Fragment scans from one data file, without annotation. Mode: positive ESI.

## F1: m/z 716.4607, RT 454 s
184.0734	35
575.5032	59
657.3884	32
716.4601	100

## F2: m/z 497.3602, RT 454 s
497.3602	100

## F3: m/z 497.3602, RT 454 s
497.3601	100

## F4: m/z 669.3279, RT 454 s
669.3278	100

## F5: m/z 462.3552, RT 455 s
51.3730	5
462.3552	100

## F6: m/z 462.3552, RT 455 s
462.3555	100

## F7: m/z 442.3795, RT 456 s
424.3711	100

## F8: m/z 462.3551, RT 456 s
51.3730	5
462.3555	100

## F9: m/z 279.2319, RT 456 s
153.1275	25
279.2321	100

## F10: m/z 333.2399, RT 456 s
333.2399	100

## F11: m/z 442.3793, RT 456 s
138.0914	100
424.3702	91

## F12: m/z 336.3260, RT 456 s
319.2998	41
336.3264	100

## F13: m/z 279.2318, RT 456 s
279.2318	100

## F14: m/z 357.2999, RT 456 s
279.2318	9
357.2999	100

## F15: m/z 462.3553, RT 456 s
462.3556	100

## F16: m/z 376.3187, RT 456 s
376.3186	100

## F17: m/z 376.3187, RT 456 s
121.0648	6
376.3188	100

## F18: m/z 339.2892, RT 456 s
339.2893	100

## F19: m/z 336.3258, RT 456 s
319.2993	40
336.3262	100

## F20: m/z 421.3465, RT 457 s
421.3463	100

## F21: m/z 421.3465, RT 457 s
81.0699	54
421.3467	100

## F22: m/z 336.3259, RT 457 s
319.2997	41
336.3264	100

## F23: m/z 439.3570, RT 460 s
81.0699	99
95.0856	81
107.0855	86
109.1013	100

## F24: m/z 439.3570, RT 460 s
439.3199	100

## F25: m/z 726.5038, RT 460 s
726.5038	100

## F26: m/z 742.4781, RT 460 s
742.4780	100

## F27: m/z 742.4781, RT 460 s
86.0964	10
162.9557	13
601.5214	14
683.4044	36
742.4686	100

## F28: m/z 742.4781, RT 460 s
86.0964	9
162.9558	12
683.4042	31
742.4772	100

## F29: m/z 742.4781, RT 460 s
86.0964	10
162.9557	12
601.5195	10
683.4045	32
742.4773	100

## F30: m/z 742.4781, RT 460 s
86.0964	8
162.9558	11
601.5190	12
683.4048	29
742.4775	100

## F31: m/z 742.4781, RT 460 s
86.0965	7
162.9558	11
683.4043	29
742.4779	100

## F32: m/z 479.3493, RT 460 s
53.2613	5
479.3499	100

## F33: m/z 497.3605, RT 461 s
497.3605	100

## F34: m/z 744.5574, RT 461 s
202.0777	100
203.0808	13
339.2892	4
357.2787	8
357.2999	10
495.3442	8
706.5377	25
707.5410	10
718.5377	46
719.5410	20
720.5450	5
732.5532	10
733.5567	4
744.5607	4

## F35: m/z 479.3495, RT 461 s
479.3497	100

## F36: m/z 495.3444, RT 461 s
495.3442	100

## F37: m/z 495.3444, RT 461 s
477.3340	20
495.3446	100

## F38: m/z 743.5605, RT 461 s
82.6186	5
603.5339	2
743.5607	100

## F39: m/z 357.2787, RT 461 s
95.0854	22
109.1012	30
121.1013	26
135.1169	23
247.2420	33
265.2526	59
339.2824	33
357.2748	100

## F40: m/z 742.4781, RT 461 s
86.0965	9
162.9558	13
601.5201	9
683.4045	35
742.4767	100

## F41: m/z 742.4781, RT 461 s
86.0965	9
162.9558	12
601.5305	16
683.4047	32
742.4758	100

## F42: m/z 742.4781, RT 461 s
162.9559	11
683.4045	29
742.4774	100

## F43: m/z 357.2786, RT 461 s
357.2768	100

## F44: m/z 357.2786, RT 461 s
109.1012	38
121.1013	31
247.2422	36
265.2527	63
339.2856	34
357.2741	100

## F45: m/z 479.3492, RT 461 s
479.3495	100

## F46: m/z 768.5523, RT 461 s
570.4877	56
588.4979	53
768.5598	100

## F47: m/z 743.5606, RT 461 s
353.3048	8
357.2999	100
358.3033	23
743.5606	71

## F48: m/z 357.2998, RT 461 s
353.3048	8
357.2999	100

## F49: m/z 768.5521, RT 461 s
202.0777	100
203.0808	14
339.2892	5
357.2785	7
357.2997	12
495.3442	8
654.3315	6
706.5377	26
707.5410	11
718.5377	49
719.5410	21
720.5448	5
732.5532	10
743.5608	4

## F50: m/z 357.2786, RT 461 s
339.2651	23
357.2759	100

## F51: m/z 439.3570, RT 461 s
421.3474	27
439.3614	100

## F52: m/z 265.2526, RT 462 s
265.2526	100

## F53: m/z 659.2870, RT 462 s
73.2547	5
659.2873	100

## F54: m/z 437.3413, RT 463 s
437.3031	100
437.3448	70

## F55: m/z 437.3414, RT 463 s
437.3011	75
437.3430	100

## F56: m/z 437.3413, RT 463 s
437.3028	100
437.3459	64

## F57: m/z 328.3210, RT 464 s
328.3210	100

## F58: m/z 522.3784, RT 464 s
522.3786	100

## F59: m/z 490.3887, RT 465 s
490.3865	100

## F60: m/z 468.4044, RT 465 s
468.4043	100

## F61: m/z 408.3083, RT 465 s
81.0185	57
221.1750	65
250.1778	100

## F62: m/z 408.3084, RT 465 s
81.0185	100
250.1777	89

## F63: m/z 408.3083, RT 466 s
226.1801	100
227.1832	13
228.1957	75
229.1992	10
244.1907	20
245.1942	3
408.3083	60

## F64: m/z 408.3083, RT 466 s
81.0185	100
250.1779	80

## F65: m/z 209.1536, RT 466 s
209.1536	100

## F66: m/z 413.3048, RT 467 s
413.3049	100

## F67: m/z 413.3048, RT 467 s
395.2917	100

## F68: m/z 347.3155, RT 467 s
347.3155	100

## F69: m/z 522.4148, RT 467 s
522.4150	100

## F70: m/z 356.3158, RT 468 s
356.3158	100

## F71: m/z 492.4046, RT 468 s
81.0699	100

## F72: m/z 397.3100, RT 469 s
397.3099	100

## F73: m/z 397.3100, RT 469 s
379.2997	20
397.3109	100

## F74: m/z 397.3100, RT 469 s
379.2996	28
397.3106	100

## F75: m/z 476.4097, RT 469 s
476.4096	100

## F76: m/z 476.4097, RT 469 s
476.3724	100

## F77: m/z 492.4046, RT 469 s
474.3949	100

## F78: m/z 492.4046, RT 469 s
492.3640	100

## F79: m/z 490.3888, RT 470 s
110.0199	2
202.0777	100
203.0808	13
209.1535	3
226.1801	7
228.1957	14
244.1907	9
408.3082	20
409.3116	5
424.2822	3
430.3314	2
481.3652	3
488.3733	4
490.3886	2

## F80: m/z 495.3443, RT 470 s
495.3445	100

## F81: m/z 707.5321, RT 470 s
86.0964	10
184.0735	100
185.0769	27
186.0780	14
707.5374	92

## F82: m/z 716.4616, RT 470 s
86.0965	10
162.9559	11
575.5037	10
657.3898	31
716.4628	100

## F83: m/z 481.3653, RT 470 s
481.3654	100

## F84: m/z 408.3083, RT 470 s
81.0185	100
94.0263	44
221.1753	47
250.1778	79

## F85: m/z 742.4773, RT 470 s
86.0965	9
162.9559	7
559.4314	8
601.5212	4
683.4086	25
742.4835	100

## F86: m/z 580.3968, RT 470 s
439.3781	100
580.3969	19

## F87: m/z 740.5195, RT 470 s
740.5195	100

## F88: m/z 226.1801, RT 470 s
226.1801	100

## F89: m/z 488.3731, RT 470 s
488.3731	100

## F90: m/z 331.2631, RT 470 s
331.2632	100

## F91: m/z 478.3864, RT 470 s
478.3864	100
